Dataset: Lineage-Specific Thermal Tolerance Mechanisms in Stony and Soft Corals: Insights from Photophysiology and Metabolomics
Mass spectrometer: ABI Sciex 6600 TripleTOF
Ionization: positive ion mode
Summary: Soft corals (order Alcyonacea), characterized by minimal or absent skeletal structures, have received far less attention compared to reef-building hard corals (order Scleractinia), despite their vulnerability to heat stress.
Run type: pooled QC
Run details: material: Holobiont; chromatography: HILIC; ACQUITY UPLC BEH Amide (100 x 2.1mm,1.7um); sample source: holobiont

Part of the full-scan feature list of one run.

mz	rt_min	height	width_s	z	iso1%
598.224	0.61	3.1e7	6	1	34
242.102	0.61	2.9e7	3	-	-
494.213	0.61	2.7e7	3	-	-
415.208	0.61	2.4e7	3	-	-
562.201	0.61	2.3e7	3	-	-
457.182	0.61	2.2e7	3	-	-
476.166	0.61	1.9e7	3	-	-
312.106	0.61	1.7e7	9	-	-
358.150	0.61	1.6e7	3	-	-
397.160	0.62	1.6e9	3	1	20
508.193	0.62	7.2e8	2	1	26
543.230	0.62	2.0e8	2	1	26
365.134	0.62	1.2e8	3	1	23
325.139	0.62	5.9e7	4	1	15
461.177	0.62	5.8e7	3	-	-
367.150	0.62	5.7e7	3	-	-
644.230	0.62	5.4e7	3	1	36
369.165	0.62	4.9e7	3	-	-
319.092	0.62	4.8e7	3	-	-
462.150	0.62	3.9e7	3	-	-
337.139	0.62	3.8e7	3	-	-
584.209	0.62	3.2e7	3	-	-
392.144	0.62	3.1e7	2	-	-
353.171	0.62	2.5e7	3	-	-
291.098	0.62	2.4e7	3	-	-
493.203	0.62	2.0e7	3	-	-
436.171	0.62	2.0e7	3	1	30
404.145	0.62	2.0e7	3	-	-
240.180	0.63	5.4e8	3	-	-
351.119	0.63	2.7e8	5	1	20
427.171	0.63	2.5e8	3	-	-
223.154	0.63	1.8e8	3	-	-
432.198	0.63	1.7e8	4	1	21
454.374	0.63	8.7e7	3	-	-
103.075	0.63	7.8e7	3	-	-
437.153	0.63	7.8e7	3	1	21
344.134	0.63	6.2e7	3	-	-
395.145	0.63	5.9e7	3	-	-
336.119	0.63	5.2e7	3	-	-
478.182	0.63	4.7e7	3	-	-
